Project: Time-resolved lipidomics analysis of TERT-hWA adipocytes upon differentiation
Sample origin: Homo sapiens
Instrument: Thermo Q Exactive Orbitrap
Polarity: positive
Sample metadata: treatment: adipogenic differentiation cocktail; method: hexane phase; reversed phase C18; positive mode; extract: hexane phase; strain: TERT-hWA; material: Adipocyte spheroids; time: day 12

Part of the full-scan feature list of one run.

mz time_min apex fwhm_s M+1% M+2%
864.709 16.48 3.3e5 13 50 -
869.664 16.48 2.5e5 13 57 -
885.639 16.48 1.0e5 11 - -
383.331 16.48 8.7e4 19 - -
714.648 16.48 6.2e4 24 - -
261.243 16.48 6.2e4 464 - -
299.258 16.48 5.2e4 21 - -
434.781 16.48 5.2e4 21 - -
478.179 16.48 5.1e4 99 - -
843.649 16.53 9.9e4 11 - -
874.747 16.53 6.7e4 11 - -
331.223 16.53 6.0e4 369 - -
332.206 16.53 5.2e4 35 - -
776.677 16.57 2.1e5 29 47 -
841.765 16.57 8.0e4 24 - -
352.248 16.57 5.6e4 53 - -
851.754 16.57 5.1e4 37 - -
349.060 16.57 5.0e4 32 - -
450.358 16.57 4.9e4 45 - -
896.740 16.62 3.2e5 65 - -
911.709 16.62 1.0e5 70 - -
855.706 16.62 7.4e4 11 - -
376.060 16.66 5.5e4 29 - -
271.116 16.66 5.2e4 29 - -
777.813 16.66 4.4e4 35 - -
752.677 16.70 3.5e5 19 54 -
781.633 16.70 1.3e5 27 - -
817.715 16.70 9.8e4 11 - -
281.173 16.70 8.7e4 434 - -
919.737 16.70 6.6e4 75 77 -
391.108 16.70 4.8e4 13 - -
920.313 16.75 2.0e5 11 80 77
441.298 16.75 1.9e5 369 26 -
393.298 16.75 1.8e5 182 - -
672.628 16.75 1.6e5 13 - -
650.646 16.75 1.6e5 13 - -
348.990 16.75 6.7e4 166 - -
737.574 16.79 2.4e5 13 50 -
732.617 16.79 2.0e5 16 50 -
703.585 16.79 1.4e5 19 - -
299.147 16.79 6.1e4 96 - -
885.694 16.84 2.9e5 21 53 -
755.617 16.84 2.5e5 37 49 -
698.630 16.84 2.3e5 24 48 -
255.059 16.84 2.1e5 180 - -
913.726 16.84 1.7e5 27 60 -
478.844 16.84 1.7e5 744 - -
437.876 16.84 1.4e5 683 - -
309.204 16.84 1.2e5 247 - -
554.463 16.84 7.9e4 40 - -
771.591 16.84 7.4e4 24 - -
267.158 16.84 6.3e4 43 - -
335.221 16.84 5.9e4 182 - -
269.136 16.84 5.5e4 96 - -
313.162 16.84 5.3e4 43 - -
408.917 16.84 4.8e4 43 - -
265.180 16.84 4.3e4 21 - -
750.662 16.88 3.7e5 56 53 -
861.639 16.88 1.7e5 13 64 -
363.930 16.88 7.9e4 520 - -
350.987 16.88 7.0e4 174 - -
251.164 16.88 5.5e4 102 - -
719.855 16.88 5.3e4 51 - -
1054.298 16.93 3.8e5 13 104 95
887.710 16.93 3.5e5 19 55 -
836.657 16.93 2.6e5 16 69 -
820.652 16.93 1.4e5 51 - -
849.755 16.93 1.1e5 11 - -
264.929 16.93 7.5e4 699 - -
575.505 16.93 6.7e4 19 - -
940.682 16.97 2.5e5 13 84 -
815.696 16.97 2.2e5 21 - -
699.597 16.97 1.1e5 13 - -
1010.760 17.02 2.7e5 16 87 -
996.745 17.02 1.9e5 13 67 -
921.752 17.02 1.2e5 67 - -
370.129 17.02 7.6e4 344 - -
305.252 17.02 7.3e4 164 - -
922.840 17.02 7.1e4 38 - -
859.677 17.02 6.9e4 11 - -
802.693 17.02 5.9e4 38 - -
251.128 17.02 5.5e4 40 - -
701.255 17.02 5.4e4 16 - -
899.698 17.02 5.1e4 21 - -
863.634 17.06 4.0e5 16 53 -
832.740 17.06 2.7e5 13 53 -
918.812 17.06 2.4e5 59 61 -
999.609 17.06 1.1e5 11 - -
1185.923 17.06 1.0e5 11 - -
735.631 17.06 9.1e4 11 - -
880.796 17.06 6.7e4 11 - -
274.201 17.06 6.0e4 150 - -
299.258 17.06 5.9e4 24 - -
860.770 17.11 3.7e5 16 66 -
790.615 17.11 3.4e5 13 57 -
845.718 17.11 3.3e5 22 62 -
519.441 17.11 2.7e5 14 - -
846.755 17.11 2.6e5 19 63 -
795.709 17.11 1.6e5 14 - -
916.797 17.11 1.5e5 110 70 -
853.610 17.11 1.4e5 11 - -
906.777 17.11 1.2e5 13 - -
380.280 17.11 7.6e4 129 - -
761.221 17.11 5.1e4 59 - -
837.620 17.15 1.6e5 11 - -
1012.692 17.15 1.5e5 11 - -
838.837 17.15 1.0e5 298 - -
922.757 17.15 9.8e4 59 - -
493.425 17.15 9.1e4 19 - -
912.714 17.15 6.0e4 43 - -
268.175 17.15 5.0e4 24 - -
834.754 17.20 2.0e5 30 59 -
887.655 17.20 1.8e5 14 - -
764.605 17.20 1.6e5 25 52 -
764.619 17.20 1.2e5 27 - -
270.279 17.20 9.9e4 505 - -
924.649 17.20 9.8e4 22 66 -
411.172 17.20 7.8e4 387 - -
366.264 17.20 6.3e4 60 - -
905.609 17.20 6.3e4 16 - -
388.255 17.20 6.0e4 100 - -
470.246 17.20 6.0e4 38 - -
848.769 17.24 3.5e5 30 62 -
828.810 17.24 1.0e5 469 - -
521.458 17.24 8.8e4 11 - -
590.398 17.24 6.7e4 46 - -
822.753 17.29 1.8e5 19 49 -
808.738 17.29 8.7e4 14 - -
443.335 17.29 8.3e4 271 - -
906.821 17.29 7.2e4 16 - -
491.410 17.29 7.2e4 11 - -
827.590 17.29 6.8e4 19 - -
429.319 17.29 6.3e4 68 - -
628.500 17.29 6.2e4 325 - -
920.826 17.33 1.8e5 65 61 -
861.638 17.33 1.6e5 16 59 -
359.241 17.33 1.5e5 309 - -
1159.908 17.33 8.7e4 22 89 -
255.196 17.33 6.8e4 376 - -
257.136 17.38 1.0e5 349 - -
824.673 17.38 6.3e4 14 - -
409.372 17.38 5.2e4 43 - -
252.181 17.38 5.1e4 16 - -
982.729 17.42 2.0e5 24 66 -
301.162 17.42 5.7e4 73 - -
300.896 17.42 5.7e4 54 - -
885.670 17.47 4.1e5 14 60 -
908.749 17.47 1.7e5 11 74 -
901.647 17.47 8.6e4 11 - -
331.223 17.47 6.4e4 46 - -
752.790 17.47 5.7e4 38 - -
899.767 17.51 3.3e5 19 56 -
920.770 17.51 2.8e5 14 50 -
733.575 17.51 2.2e5 16 39 -
379.917 17.51 1.9e5 440 - -
441.788 17.51 7.8e4 469 - -
400.233 17.51 4.5e4 35 - -
994.330 17.56 8.8e4 13 - -
313.162 17.56 5.0e4 38 - -
833.743 17.60 9.5e4 16 - -
261.110 17.60 8.0e4 445 - -
290.284 17.60 6.9e4 94 - -
470.813 17.60 4.9e4 30 - -
410.857 17.65 2.1e5 742 - -
825.638 17.65 1.9e5 19 59 -
348.990 17.65 6.8e4 40 - -
340.929 17.65 6.7e4 57 - -
450.358 17.65 5.8e4 27 - -
402.825 17.65 5.0e4 27 - -
538.800 17.65 4.8e4 22 - -
761.222 17.65 4.5e4 22 - -
515.892 17.69 1.3e5 448 - -
918.756 17.69 1.1e5 32 79 -
558.858 17.69 1.1e5 745 - -
923.713 17.69 9.2e4 16 - -
923.768 17.69 8.5e4 89 - -
350.987 17.69 7.3e4 40 - -
400.828 17.69 6.2e4 40 - -
269.136 17.69 5.9e4 32 - -
588.553 17.69 5.8e4 32 - -
536.803 17.69 5.6e4 32 - -
251.164 17.69 5.2e4 51 - -
615.581 17.69 4.7e4 24 - -
1128.318 17.74 3.1e5 11 101 100
799.622 17.74 2.1e5 19 59 -
505.864 17.74 1.1e5 643 - -
315.178 17.74 9.5e4 368 - -
430.244 17.74 8.4e4 46 - -
281.165 17.74 5.9e4 62 - -
921.752 17.74 5.7e4 13 - -
251.128 17.74 5.5e4 49 - -
560.522 17.74 5.3e4 27 - -
383.204 17.78 3.0e5 435 24 -
865.662 17.78 1.3e5 38 - -
336.129 17.78 9.2e4 432 - -
925.782 17.78 8.1e4 35 - -
686.439 17.78 6.1e4 40 - -
352.248 17.78 5.9e4 46 - -
271.115 17.78 5.9e4 43 - -
299.147 17.78 5.5e4 40 - -
